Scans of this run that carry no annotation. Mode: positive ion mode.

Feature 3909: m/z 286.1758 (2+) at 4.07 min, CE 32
{"x": [82.7904, 84.0445, 215.7646, 252.7163, 272.1856, 302.7563, 377.8627, 482.7591], "i": [594, 800, 999, 618, 634, 665, 678, 734]}

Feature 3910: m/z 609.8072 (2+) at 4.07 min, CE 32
{"x": [86.0961, 101.0706, 110.0715, 112.0868, 126.0544, 129.1026, 156.0779, 198.1266, 201.1231, 205.0969, 216.1335, 225.1712, 240.1340, 249.0992, 267.1084, 344.2275, 536.6108, 561.5901, 561.9197, 567.5959, 567.9246, 571.2858, 571.6178, 591.3339, 592.3110, 600.8243, 601.3274, 602.9462, 604.2933, 604.6171, 604.9502, 609.8143, 831.3840, 839.8942, 903.9457, 904.4507], "i": [265, 105, 999, 176, 98, 795, 177, 98, 158, 206, 137, 305, 99, 119, 193, 171, 102, 110, 216, 794, 323, 223, 112, 133, 206, 203, 106, 140, 176, 138, 155, 853, 157, 247, 267, 98]}

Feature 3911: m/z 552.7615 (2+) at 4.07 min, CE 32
{"x": [84.0448, 84.0807, 86.0962, 101.0717, 110.0713, 129.1021, 147.0760, 156.0765, 201.1238, 202.1287, 507.2595, 507.5941, 514.6031, 514.9385, 524.2696, 537.2753, 537.5997, 538.2681, 538.5963, 546.2590, 546.6033, 618.8484, 676.3539, 676.8491, 691.8876, 692.3823, 740.3838, 740.8843, 749.3970, 749.8838, 750.3702, 760.4060, 760.9153, 817.9250, 818.4269, 818.9169], "i": [55, 213, 122, 55, 552, 300, 51, 148, 303, 52, 239, 134, 55, 56, 64, 51, 64, 78, 51, 58, 73, 63, 148, 104, 202, 137, 63, 158, 767, 475, 99, 155, 88, 999, 785, 101]}

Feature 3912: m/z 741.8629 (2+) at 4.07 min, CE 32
{"x": [110.0715, 129.1022, 142.1226, 157.0970, 185.0920, 187.1440, 215.1385, 216.0979, 218.1499, 433.2427, 570.2961, 590.2721, 625.7924, 626.2880, 634.7967, 635.2963, 699.3126, 741.8660, 1171.5330, 1268.5884, 1269.5797], "i": [104, 102, 36, 52, 39, 419, 76, 45, 65, 36, 44, 64, 43, 58, 999, 396, 31, 544, 35, 137, 52]}

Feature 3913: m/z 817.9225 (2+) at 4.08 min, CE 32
{"x": [204.4582, 543.3014, 618.8428, 619.3412, 676.3580, 676.8563, 677.3510, 683.3684, 685.3666, 691.8799, 692.3760, 692.8668, 718.8863, 727.3770, 727.8621, 740.3963, 740.8815, 741.3697, 749.3964, 749.8856, 750.3722, 760.4113, 760.9038, 761.3989, 795.9127, 796.4097, 808.9160, 809.4089, 809.9134, 817.9265], "i": [9, 9, 19, 10, 52, 31, 10, 10, 16, 71, 44, 13, 9, 16, 9, 27, 45, 23, 291, 205, 57, 57, 42, 14, 16, 12, 26, 38, 20, 999]}

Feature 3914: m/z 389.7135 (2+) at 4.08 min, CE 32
{"x": [56.0499, 69.0699, 70.0292, 74.0601, 84.0447, 84.0808, 86.0964, 87.0552, 93.0449, 110.0244, 110.0714, 111.0750, 124.0401, 129.1023, 155.1188, 156.0768, 157.1340, 165.1032, 166.0872, 193.0970, 211.1077, 216.1351, 249.0987, 267.1075, 308.1212, 355.5368, 385.4571, 385.7080, 389.7142, 400.2217, 416.9108, 417.2472, 443.5741, 449.2476, 449.5834, 464.2696], "i": [40, 44, 36, 71, 64, 415, 229, 36, 34, 55, 999, 42, 35, 424, 40, 290, 39, 39, 78, 196, 326, 36, 51, 55, 68, 52, 89, 60, 130, 39, 91, 41, 46, 82, 42, 36]}

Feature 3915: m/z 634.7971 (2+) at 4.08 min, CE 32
{"x": [101.0710, 105.0658, 110.0714, 129.1022, 157.0970, 185.0919, 201.1234, 216.0980, 218.1502, 221.1026, 225.0981, 239.1529, 240.0971, 240.1360, 241.0827, 249.0990, 258.1067, 267.1042, 295.1417, 313.1493, 433.2391, 442.1961, 534.2446, 542.7536, 570.2913, 586.2696, 590.2733, 590.7737, 625.7925, 626.2886, 626.7836, 634.7972, 699.3194, 836.3488, 956.4470, 1171.5382], "i": [82, 40, 162, 144, 82, 48, 22, 61, 76, 21, 31, 23, 26, 26, 30, 19, 29, 22, 38, 23, 37, 28, 21, 21, 40, 39, 80, 40, 61, 72, 26, 999, 25, 20, 24, 19]}

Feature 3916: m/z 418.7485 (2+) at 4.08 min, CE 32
{"x": [60.0452, 70.0288, 70.0657, 72.0807, 83.0605, 84.0447, 84.0806, 86.0963, 87.0550, 87.1005, 88.0395, 110.0713, 111.0743, 129.1025, 141.1025, 156.0767, 156.1021, 157.1344, 158.0938, 183.1148, 186.1242, 201.1234, 202.1280, 229.1193, 234.1166, 302.7556, 302.8230, 304.1751, 356.5391, 395.6809, 401.1956, 402.9239, 410.2088, 452.2308, 454.2194, 534.2978], "i": [55, 51, 86, 71, 42, 78, 284, 392, 56, 48, 144, 999, 79, 392, 68, 192, 45, 68, 40, 52, 59, 387, 93, 43, 41, 60, 54, 48, 91, 39, 38, 45, 46, 39, 46, 67]}

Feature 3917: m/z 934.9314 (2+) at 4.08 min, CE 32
{"x": [129.1024, 159.0933, 186.0876, 195.1173, 199.0701, 216.0957, 217.0809, 233.7098, 239.1515, 240.1375, 257.1598, 273.1209, 284.1374, 324.1398, 368.1897, 386.2046, 421.2019, 509.2279, 564.2324, 692.3293, 746.3562, 789.8665, 806.3835, 882.4012, 882.9004, 917.4430, 925.9816, 926.4172, 926.8972, 934.9229, 1063.4514, 1106.5024, 1177.5232, 1200.5355, 1305.5762, 1483.6531], "i": [74, 13, 16, 12, 13, 13, 18, 11, 18, 11, 11, 11, 16, 11, 17, 30, 11, 12, 13, 15, 14, 14, 20, 26, 16, 14, 14, 30, 18, 999, 21, 14, 11, 12, 16, 24]}

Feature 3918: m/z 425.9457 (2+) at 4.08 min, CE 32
{"x": [66.6702, 70.0290, 70.0648, 72.0814, 74.0605, 84.0807, 86.0967, 88.0399, 110.0712, 111.0748, 129.1022, 156.0779, 201.1234, 221.1057, 224.1023, 302.7655, 302.8353], "i": [70, 102, 62, 65, 108, 399, 314, 99, 999, 98, 340, 153, 342, 79, 62, 102, 63]}

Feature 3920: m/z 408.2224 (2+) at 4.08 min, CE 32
{"x": [60.0446, 84.0441, 84.0808, 86.0963, 88.0389, 101.0708, 110.0714, 129.1024, 156.0770, 176.1190, 201.1226, 248.1145, 249.0992, 267.1093, 280.1381, 280.6330, 351.1761, 374.9429, 379.2027, 379.4526, 379.7029, 394.7054, 396.7071, 396.9552, 399.2051, 399.4542, 403.4584, 403.7061, 403.9537, 404.2077, 412.2153, 451.7296, 452.2320, 452.7310, 497.9266, 498.2610], "i": [75, 120, 652, 442, 151, 60, 999, 380, 582, 82, 272, 68, 97, 126, 64, 64, 65, 74, 315, 284, 82, 66, 104, 71, 78, 60, 190, 461, 347, 152, 61, 97, 81, 85, 91, 62]}

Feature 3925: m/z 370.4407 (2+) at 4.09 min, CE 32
{"x": [70.0291, 84.0809, 86.0965, 87.0554, 87.1002, 88.0395, 110.0714, 111.0748, 129.1023, 141.0656, 156.0770, 157.1340, 158.0925, 183.1132, 186.0871, 211.1079, 249.0992, 251.1522, 266.1616, 267.1042, 355.5339, 355.8695, 416.9098, 417.2468, 417.5798, 420.2364, 443.5770, 443.9100, 449.2527, 449.5833, 449.9209, 454.9272, 455.2594, 458.9177, 532.8007, 533.3087], "i": [34, 233, 999, 66, 59, 109, 783, 46, 354, 60, 312, 47, 126, 73, 67, 32, 38, 46, 39, 51, 54, 34, 141, 91, 37, 45, 37, 32, 106, 106, 41, 151, 123, 43, 64, 39]}

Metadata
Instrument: Thermo Q Exactive HF-X Orbitrap
Study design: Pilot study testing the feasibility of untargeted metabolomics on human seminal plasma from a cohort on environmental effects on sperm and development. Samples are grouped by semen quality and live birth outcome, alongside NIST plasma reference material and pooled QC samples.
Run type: pooled QC
This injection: material: Seminal plasma; chromatography: Reversed phase; Acquity UPLC HSS T3 C18 (100 x 2.1mm, 1.8um)
Data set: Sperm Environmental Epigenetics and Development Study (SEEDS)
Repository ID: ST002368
